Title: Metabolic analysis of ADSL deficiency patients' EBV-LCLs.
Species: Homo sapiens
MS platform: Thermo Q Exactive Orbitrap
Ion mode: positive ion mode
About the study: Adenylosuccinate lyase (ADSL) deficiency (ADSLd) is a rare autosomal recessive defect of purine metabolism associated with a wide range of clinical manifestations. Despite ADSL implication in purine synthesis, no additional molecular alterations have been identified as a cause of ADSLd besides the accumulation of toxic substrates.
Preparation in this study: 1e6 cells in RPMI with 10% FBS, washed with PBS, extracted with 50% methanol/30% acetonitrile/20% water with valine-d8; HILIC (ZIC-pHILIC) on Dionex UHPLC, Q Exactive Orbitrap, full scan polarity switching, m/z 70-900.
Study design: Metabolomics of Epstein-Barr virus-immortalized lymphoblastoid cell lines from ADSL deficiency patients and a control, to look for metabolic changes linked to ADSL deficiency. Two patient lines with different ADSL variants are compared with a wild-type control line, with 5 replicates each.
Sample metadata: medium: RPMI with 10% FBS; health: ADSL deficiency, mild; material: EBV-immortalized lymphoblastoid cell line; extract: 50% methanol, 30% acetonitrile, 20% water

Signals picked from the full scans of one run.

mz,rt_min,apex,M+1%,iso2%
187.999,8.77,1.0e5,-,-
242.139,8.77,7.6e4,-,-
98.984,8.79,2.8e5,-,-
239.149,8.79,2.4e5,-,-
142.086,8.79,2.1e5,-,-
335.158,8.79,1.4e5,-,-
158.173,8.79,9.9e4,-,-
130.123,8.79,8.8e4,-,-
124.076,8.79,7.5e4,-,-
332.999,8.82,1.8e5,-,-
198.113,8.82,1.6e5,-,-
141.066,8.82,1.3e5,-,-
256.175,8.82,1.3e5,-,-
172.110,8.82,1.2e5,-,-
174.992,8.82,9.4e4,-,-
162.985,8.82,7.7e4,-,-
111.067,8.84,3.5e5,-,-
320.243,8.84,1.4e5,-,-
202.922,8.84,1.1e5,-,-
223.133,8.84,7.7e4,-,-
365.207,8.84,7.6e4,-,-
128.082,8.84,7.4e4,-,-
166.975,8.86,7.2e4,-,-
98.984,8.88,2.7e5,-,-
180.159,8.88,1.2e5,-,-
212.063,8.88,1.2e5,-,-
228.084,8.88,1.1e5,-,-
171.120,8.88,9.0e4,-,-
168.102,8.88,9.0e4,-,-
241.144,8.88,8.5e4,-,-
150.091,8.88,7.5e4,-,-
164.930,8.90,8.1e4,-,-
142.948,8.90,7.6e4,-,-
204.123,8.92,1.9e5,-,-
184.133,8.92,7.9e4,-,-
262.129,8.94,1.4e5,-,-
171.105,8.94,9.6e4,-,-
214.107,8.94,8.2e4,-,-
269.994,8.96,1.3e5,-,-
206.102,8.96,9.6e4,-,-
89.107,8.96,8.6e4,-,-
87.092,8.96,8.3e4,-,-
251.164,8.96,7.3e4,-,-
375.117,8.98,9.4e4,-,-
204.022,8.98,8.3e4,-,-
114.091,9.01,9.1e5,-,-
164.029,9.01,3.1e5,-,-
98.984,9.01,3.1e5,-,-
430.071,9.01,1.2e5,-,-
217.118,9.01,1.1e5,-,-
112.039,9.01,8.7e4,-,-
275.950,9.01,7.4e4,-,-
74.060,9.03,4.0e5,-,-
212.113,9.03,7.3e4,-,-
385.129,9.05,5.0e5,-,-
256.166,9.05,2.3e5,-,-
204.087,9.05,2.0e5,-,-
200.128,9.05,1.2e5,-,-
283.175,9.05,9.5e4,-,-
174.076,9.05,9.0e4,-,-
227.139,9.05,8.6e4,-,-
596.216,9.05,7.7e4,-,-
139.050,9.07,1.8e5,-,-
186.124,9.07,1.7e5,-,-
168.077,9.07,1.2e5,-,-
236.113,9.07,9.8e4,-,-
115.075,9.07,9.0e4,-,-
252.049,9.07,8.8e4,-,-
251.175,9.07,8.8e4,-,-
243.134,9.07,8.7e4,-,-
154.044,9.07,8.2e4,-,-
211.012,9.09,2.5e5,-,-
161.092,9.09,1.7e5,-,-
310.113,9.09,1.6e5,-,-
311.026,9.09,1.5e5,-,-
528.070,9.09,9.7e4,-,-
131.118,9.09,9.5e4,-,-
171.103,9.09,8.3e4,-,-
133.076,9.09,7.2e4,-,-
316.982,9.11,3.2e5,-,-
258.110,9.11,1.2e5,-,-
274.092,9.11,1.1e5,-,-
463.978,9.11,9.9e4,-,-
224.128,9.11,8.4e4,-,-
308.091,9.11,7.4e4,-,-
153.091,9.13,8.7e4,-,-
172.133,9.13,7.6e4,-,-
252.159,9.13,7.4e4,-,-
126.017,9.15,2.7e5,-,-
210.170,9.15,1.3e5,-,-
111.044,9.15,1.2e5,-,-
380.112,9.15,1.1e5,-,-
72.081,9.15,1.1e5,-,-
126.015,9.15,1.0e5,-,-
588.993,9.15,9.2e4,-,-
297.148,9.15,8.0e4,-,-
98.060,9.15,7.9e4,-,-
420.015,9.17,4.4e5,-,-
795.058,9.17,1.4e5,-,-
245.080,9.17,1.0e5,-,-
218.102,9.17,9.7e4,-,-
184.097,9.17,9.5e4,-,-
692.026,9.17,9.2e4,-,-
817.040,9.17,8.4e4,-,-
295.000,9.19,3.3e5,-,-
126.026,9.19,2.8e5,-,-
169.044,9.19,2.6e5,-,-
506.088,9.19,1.7e5,-,-
169.097,9.19,1.2e5,-,-
400.029,9.19,1.1e5,-,-
212.078,9.19,1.0e5,-,-
212.012,9.19,9.6e4,-,-
158.173,9.19,8.6e4,-,-
527.143,9.19,8.2e4,-,-
125.984,9.19,8.1e4,-,-
218.110,9.19,7.9e4,-,-
118.091,9.19,7.9e4,-,-
115.050,9.19,7.6e4,-,-
486.103,9.19,7.4e4,-,-
484.107,9.21,4.1e5,-,-
359.092,9.21,3.2e5,-,-
126.008,9.21,2.6e5,-,-
212.064,9.21,2.5e5,-,-
126.035,9.21,1.8e5,-,-
202.107,9.21,1.8e5,-,-
127.019,9.21,1.7e5,-,-
212.124,9.21,1.6e5,-,-
316.162,9.21,1.2e5,-,-
421.599,9.21,1.1e5,-,-
126.039,9.21,1.1e5,-,-
398.033,9.24,6.4e5,-,-
523.048,9.24,4.3e5,-,-
773.077,9.24,2.7e5,-,-
432.068,9.24,1.1e5,-,-
626.079,9.24,1.1e5,-,-
567.011,9.24,1.1e5,-,-
348.070,9.24,9.2e4,-,-
432.590,9.24,8.5e4,-,-
348.029,9.24,8.0e4,-,-
520.332,9.24,7.8e4,-,-
189.030,9.26,3.3e5,-,-
376.051,9.26,3.1e5,-,-
570.179,9.26,2.8e5,-,-
152.047,9.26,2.5e5,-,-
648.063,9.26,2.2e5,-,-
146.118,9.26,1.9e5,-,-
273.018,9.26,1.8e5,-,-
501.066,9.26,1.6e5,-,-
670.044,9.26,1.5e5,-,-
402.129,9.26,1.2e5,-,-
464.636,9.26,1.2e5,-,-
546.614,9.26,1.1e5,-,-
328.160,9.26,9.4e4,-,-
296.150,9.26,8.9e4,-,-
232.041,9.26,8.2e4,-,-
416.212,9.26,7.3e4,-,-
211.144,9.26,7.2e4,-,-
194.118,9.28,5.0e5,-,-
108.011,9.28,4.5e5,-,-
127.021,9.28,4.4e5,-,-
423.183,9.28,2.8e5,-,-
229.118,9.28,2.3e5,-,-
304.300,9.28,2.0e5,-,-
246.022,9.28,1.8e5,-,-
212.109,9.28,1.7e5,-,-
139.050,9.28,1.7e5,-,-
212.060,9.28,1.6e5,-,-
231.134,9.28,1.4e5,-,-
150.000,9.28,1.4e5,-,-
175.108,9.28,1.2e5,-,-
191.082,9.28,1.1e5,-,-
286.201,9.28,1.1e5,-,-
401.195,9.28,1.0e5,-,-
155.082,9.28,9.4e4,-,-
178.107,9.28,8.9e4,-,-
212.078,9.28,8.8e4,-,-
178.071,9.28,8.4e4,-,-
540.447,9.28,7.5e4,-,-
101.068,9.28,7.4e4,-,-
382.201,9.30,2.0e5,-,-
237.196,9.30,8.7e4,-,-
126.030,9.30,8.2e4,-,-
485.107,9.30,7.3e4,-,-
86.060,9.32,8.0e5,-,-
545.030,9.32,2.0e5,-,-
215.103,9.32,1.2e5,-,-
130.050,9.32,1.0e5,-,-
405.189,9.32,9.7e4,-,-
395.356,9.32,9.3e4,-,-
232.128,9.32,7.4e4,-,-
196.064,9.34,1.6e5,-,-
537.166,9.34,1.1e5,-,-
220.118,9.34,7.7e4,-,-
146.092,9.36,1.1e5,-,-
413.119,9.36,8.2e4,-,-
191.111,9.38,3.2e5,-,-
209.978,9.38,2.8e5,-,-
441.997,9.38,1.9e5,-,-
149.100,9.38,1.3e5,-,-
463.979,9.38,1.2e5,-,-
100.039,9.38,8.3e4,-,-
212.128,9.40,2.4e5,-,-
149.071,9.40,8.7e4,-,-
592.161,9.40,7.8e4,-,-
406.203,9.40,7.2e4,-,-
98.984,9.42,3.2e5,-,-
381.074,9.42,3.2e5,-,-
132.024,9.42,2.9e5,-,-
252.997,9.42,2.7e5,-,-
187.108,9.42,2.5e5,-,-
138.055,9.42,2.2e5,-,-
225.123,9.42,1.3e5,-,-
236.081,9.42,1.2e5,-,-
199.180,9.42,1.1e5,-,-
170.129,9.42,9.6e4,-,-
140.070,9.42,9.6e4,-,-
372.186,9.42,9.5e4,-,-
439.382,9.42,9.2e4,-,-
112.120,9.42,7.7e4,-,-
166.053,9.42,7.6e4,-,-
253.180,9.44,2.5e5,-,-
191.103,9.44,1.6e5,-,-
252.048,9.44,1.5e5,-,-
298.097,9.44,1.1e5,-,-
244.079,9.44,1.0e5,-,-
132.049,9.47,7.0e5,-,-
132.106,9.47,2.9e5,-,-
146.081,9.47,2.4e5,-,-
323.026,9.47,1.9e5,-,-
335.095,9.47,1.1e5,-,-
281.994,9.47,8.8e4,-,-
162.112,9.49,7.3e5,-,-
173.092,9.49,5.3e5,-,-
212.085,9.49,5.2e5,-,-
235.913,9.49,4.1e5,-,-
127.050,9.49,3.8e5,-,-
193.095,9.49,2.7e5,-,-
212.063,9.49,2.3e5,-,-
325.143,9.49,2.2e5,-,-
167.082,9.49,1.8e5,-,-
213.124,9.49,1.6e5,-,-
168.069,9.49,1.4e5,-,-
95.024,9.49,1.3e5,-,-
290.160,9.49,1.3e5,-,-
128.107,9.49,1.3e5,-,-
222.170,9.49,1.3e5,-,-
212.179,9.49,1.3e5,-,-
168.066,9.49,1.1e5,-,-
217.070,9.49,1.0e5,-,-
458.066,9.49,1.0e5,-,-
140.068,9.49,1.0e5,-,-
112.039,9.49,9.5e4,-,-
179.128,9.49,9.0e4,-,-
133.063,9.51,6.3e5,-,-
212.104,9.51,5.4e5,-,-
212.106,9.51,5.2e5,-,-
216.022,9.51,4.0e5,-,-
176.092,9.51,3.9e5,-,-
339.621,9.51,3.9e5,-,-
212.082,9.51,2.6e5,-,-
205.118,9.51,2.0e5,-,-
170.081,9.51,1.8e5,-,-
152.071,9.51,1.7e5,-,-
251.054,9.51,1.6e5,-,-
154.047,9.51,1.5e5,-,-
212.112,9.51,1.5e5,-,-
656.252,9.51,1.5e5,-,-
329.069,9.51,1.3e5,-,-
163.054,9.51,1.3e5,-,-
102.068,9.51,1.2e5,-,-
460.063,9.51,1.1e5,-,-
226.069,9.51,1.1e5,-,-
225.148,9.51,1.1e5,-,-
203.103,9.51,1.1e5,-,-
133.073,9.53,7.2e5,-,-
176.029,9.53,4.7e5,-,-
427.154,9.53,2.3e5,-,-
180.102,9.53,1.6e5,-,-
196.073,9.53,1.2e5,-,-
256.059,9.53,1.0e5,-,-
405.188,9.53,8.4e4,-,-
360.047,9.53,8.2e4,-,-
192.102,9.53,7.9e4,-,-
98.984,9.55,3.6e5,-,-
465.208,9.55,2.1e5,-,-
387.117,9.55,2.0e5,-,-
186.113,9.55,1.6e5,-,-
212.010,9.55,1.5e5,-,-
226.107,9.55,1.3e5,-,-
101.107,9.55,1.2e5,-,-
89.071,9.55,1.2e5,-,-
487.189,9.55,1.1e5,-,-
110.071,9.57,8.3e5,-,-
236.150,9.57,6.8e5,-,-
230.096,9.57,3.6e5,-,-
193.134,9.57,1.9e5,-,-
260.172,9.57,1.5e5,-,-
376.269,9.57,1.4e5,-,-
287.059,9.57,1.2e5,-,-
142.948,9.57,1.1e5,-,-
418.053,9.59,3.3e5,-,-
105.042,9.59,2.9e5,-,-
109.076,9.59,1.6e5,-,-
248.137,9.59,7.4e4,-,-
112.087,9.61,4.0e5,-,-
328.186,9.61,2.6e5,-,-
198.124,9.61,2.1e5,-,-
216.123,9.61,1.5e5,-,-
154.086,9.61,1.4e5,-,-
91.052,9.61,8.3e4,-,-
218.103,9.61,7.6e4,-,-
416.056,9.63,3.7e5,-,-
365.146,9.65,3.2e5,-,-
134.019,9.65,2.5e5,-,-
576.234,9.65,1.8e5,-,-
90.046,9.65,1.4e5,-,-
345.107,9.65,8.5e4,-,-
249.156,9.65,8.5e4,-,-
107.060,9.65,8.1e4,-,-
90.063,9.65,7.9e4,-,-
325.154,9.68,2.8e5,-,-
174.011,9.68,2.5e5,-,-
536.165,9.68,2.0e5,-,-
263.146,9.70,4.3e5,-,-
138.066,9.70,2.7e5,-,-
87.079,9.70,2.3e5,-,-
239.983,9.70,9.9e4,-,-
234.083,9.70,9.2e4,-,-
264.159,9.70,8.0e4,-,-
132.117,9.72,8.3e5,-,-
132.093,9.72,8.2e5,-,-
97.040,9.72,5.1e5,-,-
136.048,9.72,4.0e5,-,-
91.979,9.72,1.1e5,-,-
144.985,9.72,1.0e5,-,-
171.109,9.72,9.3e4,-,-
132.089,9.74,8.9e5,-,-
132.087,9.74,6.4e5,-,-
164.092,9.74,1.9e5,-,-
132.095,9.76,6.4e5,-,-
491.180,9.76,4.6e5,-,-
132.057,9.76,4.5e5,-,-
108.056,9.78,5.3e5,-,-
191.093,9.78,1.5e5,-,-
115.050,9.78,1.2e5,-,-
131.709,9.78,1.1e5,-,-
72.055,9.78,9.2e4,-,-
111.055,9.80,5.4e5,-,-
135.102,9.80,2.3e5,-,-
150.092,9.80,1.1e5,-,-
178.059,9.82,7.4e5,-,-
157.074,9.82,2.6e5,-,-
272.150,9.82,1.8e5,-,-
103.123,9.82,1.4e5,-,-
302.074,9.82,1.4e5,-,-
259.107,9.82,1.3e5,-,-
231.098,9.82,1.2e5,-,-
183.102,9.82,1.1e5,-,-
103.087,9.82,1.1e5,-,-
574.094,9.84,4.0e5,-,-
98.984,9.84,3.6e5,-,-
168.946,9.84,2.3e5,-,-
296.066,9.84,1.9e5,-,-
141.066,9.84,1.4e5,-,-
172.110,9.84,1.1e5,-,-
128.107,9.84,1.0e5,-,-
236.113,9.84,9.0e4,-,-
212.078,9.84,8.4e4,-,-
340.154,9.87,1.7e5,-,-
213.123,9.87,1.7e5,-,-
476.306,9.87,1.6e5,-,-
401.214,9.87,1.6e5,-,-
526.431,9.87,1.5e5,-,-
251.176,9.87,1.1e5,-,-
229.118,9.87,1.0e5,-,-
177.055,9.87,1.0e5,-,-
350.121,9.87,9.9e4,-,-
336.087,9.87,9.8e4,-,-
74.060,9.87,9.4e4,-,-
247.129,9.87,9.4e4,-,-
168.102,9.87,9.0e4,-,-
276.196,9.89,2.1e5,-,-
92.017,9.89,1.6e5,-,-
212.082,9.89,1.5e5,-,-
156.102,9.89,1.3e5,-,-
280.165,9.89,1.3e5,-,-
212.179,9.89,9.5e4,-,-
101.107,9.89,8.9e4,-,-
278.086,9.89,8.8e4,-,-
189.087,9.89,7.6e4,-,-
244.079,9.89,7.6e4,-,-
168.077,9.89,7.4e4,-,-
251.124,9.91,5.7e5,-,-
259.955,9.91,1.7e5,-,-
244.118,9.91,1.6e5,-,-
212.124,9.91,1.4e5,-,-
156.083,9.91,1.4e5,-,-
288.225,9.91,1.3e5,-,-
610.183,9.91,1.2e5,-,-
299.948,9.91,1.1e5,-,-
